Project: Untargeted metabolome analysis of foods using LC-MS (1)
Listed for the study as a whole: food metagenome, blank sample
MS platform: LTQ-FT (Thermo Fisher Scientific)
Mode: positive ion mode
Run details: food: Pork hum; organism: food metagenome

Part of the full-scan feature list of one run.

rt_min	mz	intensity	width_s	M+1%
12.80	693.164	5.3e4	20	-
12.83	694.191	1.8e5	21	26
12.83	855.240	1.2e5	18	-
12.83	1230.166	1.0e5	11	81
12.83	1219.174	9.2e4	10	92
12.83	724.062	8.1e4	11	57
12.83	349.043	8.0e4	14	-
12.83	1094.139	7.7e4	8	46
12.83	1067.635	6.7e4	13	-
12.83	890.104	6.1e4	8	37
12.86	1393.098	6.1e4	13	59
12.86	871.126	5.5e4	8	-
12.88	893.108	8.7e4	14	68
12.88	640.150	7.8e4	17	26
12.88	247.042	5.1e4	25	-
12.91	720.088	1.4e5	17	-
12.91	741.065	5.9e4	12	17
12.94	961.208	1.2e5	10	29
12.96	567.181	1.3e5	10	19
12.96	219.134	6.4e4	7	-
12.96	869.186	5.5e4	7	-
12.96	307.083	5.2e4	10	-
12.99	521.139	1.2e5	10	19
12.99	687.295	9.4e4	12	32
12.99	929.208	5.7e4	7	24
13.01	581.160	1.8e5	10	19
13.01	517.224	5.8e4	9	-
13.03	233.113	7.8e4	7	-
13.03	599.788	6.5e4	9	53
13.06	711.253	7.5e4	39	-
13.06	577.245	6.5e4	10	29
13.06	529.174	5.6e4	20	23
13.08	428.261	1.9e5	12	16
13.10	511.093	5.4e4	10	-
13.18	528.133	1.3e5	12	21
13.20	466.133	9.4e4	9	23
13.20	651.096	9.3e4	10	16
13.25	624.270	8.1e4	12	34
13.28	717.115	7.6e4	7	-
13.28	696.117	7.5e4	9	22
13.28	692.201	7.2e4	9	-
13.28	370.052	5.9e4	7	-
13.28	385.129	5.1e4	9	-
13.30	675.094	1.1e5	7	19
13.30	1000.175	9.5e4	6	-
13.30	714.184	6.5e4	9	25
13.30	675.107	5.1e4	7	-
13.32	694.088	1.2e5	6	17
13.32	636.085	1.2e5	9	-
13.35	977.148	1.4e5	6	-
13.35	766.158	1.2e5	6	-
13.35	347.025	1.1e5	6	-
13.35	999.129	1.0e5	4	-
13.35	691.157	6.0e4	6	-
13.37	325.043	1.6e5	6	-
13.37	671.061	1.4e5	8	-
13.37	669.175	6.0e4	6	-
13.39	632.127	1.2e5	5	36
13.39	670.090	9.8e4	5	32
13.42	671.148	1.5e5	5	-
13.42	593.193	8.9e4	7	-
13.42	246.145	8.7e4	5	-
13.42	449.378	5.3e4	13	-
13.44	514.225	1.9e5	5	-
13.44	738.224	1.9e5	5	-
13.44	610.565	1.7e5	11	-
13.44	563.831	1.6e5	11	-
13.44	1125.866	1.6e5	12	-
13.44	487.214	1.5e5	5	-
13.44	479.849	1.2e5	11	-
13.44	518.088	1.2e5	9	-
13.44	482.099	1.1e5	11	-
13.44	260.160	1.1e5	7	-
13.44	444.129	1.0e5	8	-
13.44	751.768	1.0e5	12	-
13.44	480.490	9.9e4	11	-
13.44	750.983	9.0e4	11	-
13.44	674.480	8.9e4	12	-
13.44	262.127	8.9e4	9	-
13.44	520.712	8.4e4	11	-
13.44	789.182	8.3e4	8	-
13.44	561.631	7.3e4	12	-
13.44	844.082	7.2e4	13	-
13.44	960.956	7.1e4	11	-
13.44	247.127	7.1e4	7	-
13.44	520.335	7.0e4	11	-
13.44	745.538	6.9e4	9	-
13.44	559.884	6.9e4	11	-
13.44	448.259	6.3e4	11	-
13.44	449.940	5.5e4	12	-
13.44	747.861	5.2e4	15	-
13.46	561.194	2.0e5	11	-
13.46	516.972	2.0e5	11	-
13.46	673.219	2.0e5	12	-
13.46	1122.355	1.8e5	11	-
13.46	847.062	1.8e5	9	-
13.46	560.320	1.8e5	11	-
13.46	839.161	1.7e5	11	-
13.46	846.066	1.6e5	9	-
13.46	481.132	1.6e5	11	-
13.46	632.145	1.6e5	9	-
13.46	182.081	1.6e5	7	-
13.46	286.097	1.6e5	7	-
13.46	518.461	1.4e5	11	-
13.46	518.835	1.4e5	9	-
13.46	483.719	1.3e5	9	-
13.46	613.688	1.2e5	11	-
13.46	966.115	1.2e5	9	-
13.46	615.788	1.2e5	11	-
13.46	612.215	1.2e5	8	63
13.46	1348.911	1.1e5	12	-
13.46	613.819	1.1e5	11	-
13.46	841.123	1.1e5	11	-
13.46	483.070	1.1e5	11	-
13.46	559.449	1.0e5	9	-
13.46	450.503	1.0e5	11	-
13.46	560.756	1.0e5	9	-
13.46	690.542	9.8e4	13	-
13.46	1109.859	9.6e4	11	-
13.46	526.189	9.6e4	7	-
13.46	845.072	9.4e4	11	-
13.46	840.140	9.4e4	11	-
13.46	519.584	9.3e4	9	55
13.46	481.776	9.2e4	9	-
13.46	611.602	9.2e4	11	-
13.46	1353.986	9.0e4	11	-
13.46	749.419	8.5e4	12	-
13.46	562.509	8.5e4	9	-
13.46	690.528	8.2e4	7	-
13.46	480.169	8.2e4	11	-
13.46	189.123	7.9e4	9	-
13.46	616.150	7.5e4	8	-
13.46	569.292	7.5e4	5	-
13.46	552.443	7.2e4	8	-
13.46	355.172	7.0e4	7	-
13.46	401.214	6.8e4	7	-
13.46	861.275	6.8e4	8	-
13.46	552.432	6.5e4	11	-
13.46	666.131	6.2e4	18	-
13.46	480.811	6.2e4	9	-
13.46	579.205	6.2e4	7	-
13.46	957.123	5.9e4	11	-
13.46	451.068	5.8e4	11	-
13.46	517.343	5.7e4	12	-
13.46	519.960	5.7e4	9	-
13.46	558.581	5.5e4	11	-
13.46	448.538	5.3e4	13	-
13.46	424.960	5.3e4	13	-
13.46	837.209	5.1e4	16	-
13.48	675.746	2.0e5	11	-
13.48	593.123	1.1e5	9	-
13.48	273.084	1.0e5	4	-
13.48	671.962	1.0e5	12	-
13.48	1343.876	9.1e4	12	-
13.48	1129.399	8.4e4	13	-
13.48	690.552	8.4e4	13	-
13.48	394.605	7.1e4	8	-
13.48	789.188	6.9e4	7	-
13.48	1118.865	6.6e4	9	-
13.48	450.785	6.5e4	12	-
13.48	394.599	6.4e4	11	-
13.48	564.716	6.3e4	9	-
13.48	613.810	6.3e4	9	-
13.48	531.030	6.2e4	7	-
13.48	517.592	6.0e4	15	-
13.48	189.123	5.6e4	9	-
13.48	963.528	5.3e4	12	-
13.48	516.230	5.1e4	13	-
13.50	529.225	1.8e5	8	-
13.50	559.150	1.6e5	11	-
13.50	182.081	1.4e5	9	-
13.50	613.827	8.0e4	13	-
13.50	397.183	5.3e4	7	-
13.53	261.144	1.2e5	13	-
13.53	537.194	5.3e4	9	-
13.55	670.091	1.4e5	13	-
13.59	635.201	8.6e4	17	-
13.59	291.070	5.9e4	9	-
13.72	269.088	1.1e5	6	-
13.84	474.181	5.9e4	17	17
14.01	476.233	1.8e5	13	30
14.01	638.286	5.2e4	11	20
14.20	345.139	5.3e4	21	-
14.49	638.286	6.5e4	24	28
14.60	711.252	8.9e4	136	27
14.90	367.121	1.9e5	199	-
14.93	529.173	5.2e4	197	28
18.04	348.070	1.3e5	18	12
18.31	711.252	5.6e4	82	-
18.69	1045.149	1.1e5	8	33
18.69	719.084	6.5e4	10	20
18.72	531.133	7.2e4	10	18
18.72	855.240	5.5e4	11	30
18.75	656.138	1.3e5	8	23
18.77	652.222	1.3e5	6	22
18.77	494.190	6.4e4	6	-
18.82	364.065	1.7e5	10	8
18.82	672.105	1.1e5	6	-
18.82	613.158	9.3e4	5	-
18.82	696.117	8.3e4	6	-
18.82	688.100	7.0e4	6	-
18.84	259.093	1.5e5	5	-
18.84	500.103	1.2e5	10	-
18.84	711.128	1.2e5	5	19
18.84	614.736	1.1e5	13	-
18.84	962.241	1.1e5	13	-
18.84	964.819	1.1e5	13	-
18.84	517.716	1.0e5	11	-
18.84	695.133	9.8e4	5	-
18.84	229.154	9.5e4	10	-
18.84	1120.609	9.2e4	13	-
18.84	519.209	9.1e4	11	34
18.84	967.412	8.9e4	13	-
18.84	959.677	8.6e4	13	-
18.84	1124.108	8.2e4	13	-
18.84	262.128	8.0e4	7	-
18.84	1127.628	7.6e4	13	-
18.84	516.973	7.4e4	13	-
18.84	675.746	7.0e4	13	-
18.84	1122.355	6.7e4	13	-
18.84	481.177	6.7e4	8	-
18.84	673.219	6.1e4	13	-
18.84	385.129	6.1e4	5	-
18.84	1125.864	5.6e4	13	-
18.84	839.163	5.5e4	11	-
18.84	219.134	5.2e4	7	-
18.86	843.093	1.2e5	13	-
18.86	484.108	1.1e5	5	-
18.86	562.949	1.1e5	13	-
18.86	1016.169	9.7e4	5	37
18.86	612.644	9.5e4	13	-
18.86	750.200	9.3e4	13	-
18.86	562.070	9.1e4	13	-
18.86	260.160	9.0e4	5	-
18.86	266.088	8.5e4	5	-
18.86	747.087	8.2e4	13	-
18.86	561.194	7.5e4	13	-
18.86	677.017	7.3e4	13	-
18.86	560.321	7.1e4	13	-
18.86	748.640	6.9e4	13	-
18.86	481.133	5.9e4	13	-
18.86	563.830	5.8e4	13	-
18.86	847.060	5.6e4	17	-
18.86	846.064	5.5e4	13	-
18.86	610.566	5.3e4	19	-
18.89	666.131	6.7e4	7	-
18.91	182.080	8.4e4	4	-
18.91	982.163	6.4e4	10	34
18.93	182.081	1.1e5	8	-
18.96	545.138	5.5e4	9	-
19.01	688.264	6.7e4	12	32
19.01	593.193	6.6e4	11	35
19.03	670.090	5.2e4	18	33
19.09	476.233	1.8e5	13	21
19.31	861.274	1.0e5	8	38
19.31	775.272	8.6e4	10	37
19.31	367.121	5.2e4	34	-
19.61	284.098	9.5e4	8	17
19.61	529.224	5.5e4	8	34
19.63	400.157	6.3e4	8	10
19.71	562.070	6.3e4	22	-
19.71	612.643	5.9e4	22	-
19.71	1120.602	5.8e4	20	-
19.71	614.223	5.5e4	21	22
19.71	1124.107	5.3e4	24	-
19.71	775.272	5.2e4	22	25
19.74	476.233	9.9e4	6	-
19.74	401.186	7.9e4	6	-
19.74	614.739	7.3e4	20	-
19.74	750.202	6.4e4	19	-
19.74	517.714	6.0e4	22	-
19.74	562.951	5.9e4	22	-
19.74	1341.411	5.9e4	10	53
19.74	747.083	5.6e4	22	-
19.74	967.419	5.6e4	22	-
19.74	519.210	5.6e4	22	27
19.74	516.969	5.2e4	22	-
19.77	843.093	7.1e4	24	-
19.77	964.822	6.7e4	24	-
19.77	537.138	6.7e4	10	18
19.77	962.239	5.8e4	22	-
19.77	471.219	5.8e4	8	-
19.77	805.250	5.1e4	14	39
19.84	559.150	1.9e5	21	22
19.90	477.236	5.5e4	21	-
19.95	635.201	6.9e4	21	27
19.95	638.286	6.3e4	19	26
20.14	1040.463	8.2e4	17	45
20.19	520.735	7.1e4	15	46
20.28	593.193	7.5e4	15	24
20.67	261.144	7.1e4	17	13
21.58	254.161	8.0e4	9	-
21.82	254.161	1.4e5	18	11
22.65	614.135	5.3e4	18	23
23.25	656.324	5.2e4	50	33
24.44	342.866	6.4e4	14	63
26.24	166.085	9.5e4	8	12
26.32	392.181	9.4e4	25	-
26.45	166.086	2.0e5	25	8
26.53	166.086	1.7e5	17	9
26.73	166.086	6.2e4	10	-
26.95	295.129	5.1e4	16	14
27.42	219.134	6.4e4	18	11
27.51	219.134	6.5e4	25	7
27.81	510.788	8.1e4	11	52
27.84	511.039	8.1e4	11	-
28.29	223.108	6.6e4	11	-
28.53	279.134	1.1e5	20	-
28.86	531.030	2.0e5	9	-
28.86	707.370	6.0e4	7	79
28.86	531.532	5.4e4	9	-
28.98	233.150	6.8e4	24	10
29.11	616.276	6.4e4	14	58
29.52	559.309	5.1e4	14	68
29.55	559.560	5.9e4	13	-
29.67	247.128	6.3e4	26	-
29.81	261.144	1.0e5	26	-
29.84	247.129	1.2e5	19	11
29.87	229.154	9.7e4	7	13
29.96	261.144	1.5e5	20	10
30.02	229.155	1.5e5	30	5
30.17	229.153	8.1e4	30	-
30.50	232.154	6.1e4	13	14
30.58	631.299	8.8e4	12	40
30.61	232.154	7.1e4	10	12
31.11	738.261	1.4e5	31	30
31.35	229.153	1.4e5	29	26
31.38	253.118	1.1e5	17	-
31.49	253.118	1.5e5	13	12
31.52	603.298	8.3e4	13	-
31.57	537.298	6.2e4	11	65
31.60	515.263	7.5e4	11	-
31.63	515.012	5.9e4	10	72
31.65	231.170	6.2e4	10	-
31.68	345.144	7.2e4	17	25
31.68	448.257	5.0e4	10	-
31.79	280.129	6.5e4	18	-
31.82	494.251	8.1e4	36	-
31.88	590.496	9.1e4	12	-
31.90	493.749	1.8e5	36	12
31.90	986.491	1.8e5	38	44
31.90	590.295	1.1e5	10	-
31.90	590.095	7.1e4	12	25
31.96	726.352	5.3e4	10	79
31.99	617.314	1.2e5	12	-
32.07	733.374	1.5e5	12	78
32.07	618.327	1.0e5	12	94
32.07	646.550	6.0e4	12	-
32.07	646.750	5.5e4	18	-
32.16	460.245	5.0e4	17	49
32.31	537.930	5.3e4	9	68
32.34	460.245	5.2e4	14	91
32.39	837.927	1.1e5	39	85
32.42	586.491	5.2e4	13	-
32.42	515.762	5.2e4	26	-
32.45	586.290	5.8e4	8	-
32.45	732.862	5.8e4	13	47
32.51	580.313	1.1e5	12	80
32.53	608.934	7.5e4	9	-
32.53	850.408	7.4e4	12	69
32.53	577.482	7.2e4	10	-
32.53	673.227	6.1e4	14	75
32.53	577.195	5.1e4	17	-
32.56	577.339	7.0e4	15	-
32.56	554.076	5.5e4	7	-
32.59	773.897	1.2e5	42	38
32.59	629.343	7.3e4	13	-
32.62	629.144	8.7e4	12	-
32.62	628.942	5.6e4	13	22
32.62	553.876	5.3e4	9	-
32.65	267.134	7.2e4	17	18
32.68	587.580	2.0e5	13	57
32.68	774.398	9.6e4	38	49
32.68	598.787	9.5e4	17	64
32.68	470.466	9.1e4	15	-
32.68	588.333	6.8e4	12	-
32.70	470.266	7.5e4	13	-
32.70	470.667	6.9e4	11	-
32.70	542.471	6.5e4	6	-
32.70	542.673	5.9e4	10	-
32.73	689.864	1.2e5	10	90
32.73	542.873	5.4e4	13	-
32.84	237.123	5.8e4	16	-
32.87	929.469	8.1e4	10	56
32.92	599.131	6.3e4	10	-
32.95	599.331	1.4e5	10	-
32.95	646.804	1.3e5	23	69
32.95	524.701	8.5e4	13	-
32.95	622.252	7.6e4	18	46
32.95	737.881	6.8e4	44	-
32.98	599.532	1.0e5	10	-
32.98	524.299	1.0e5	8	-
32.98	524.500	9.5e4	12	-
32.98	599.733	5.8e4	10	-
32.98	499.778	5.1e4	10	-
33.01	655.373	9.7e4	10	-
33.01	749.163	6.2e4	13	-
33.03	517.901	5.5e4	8	-
33.06	499.287	9.0e4	10	21
33.09	673.350	1.0e5	17	58
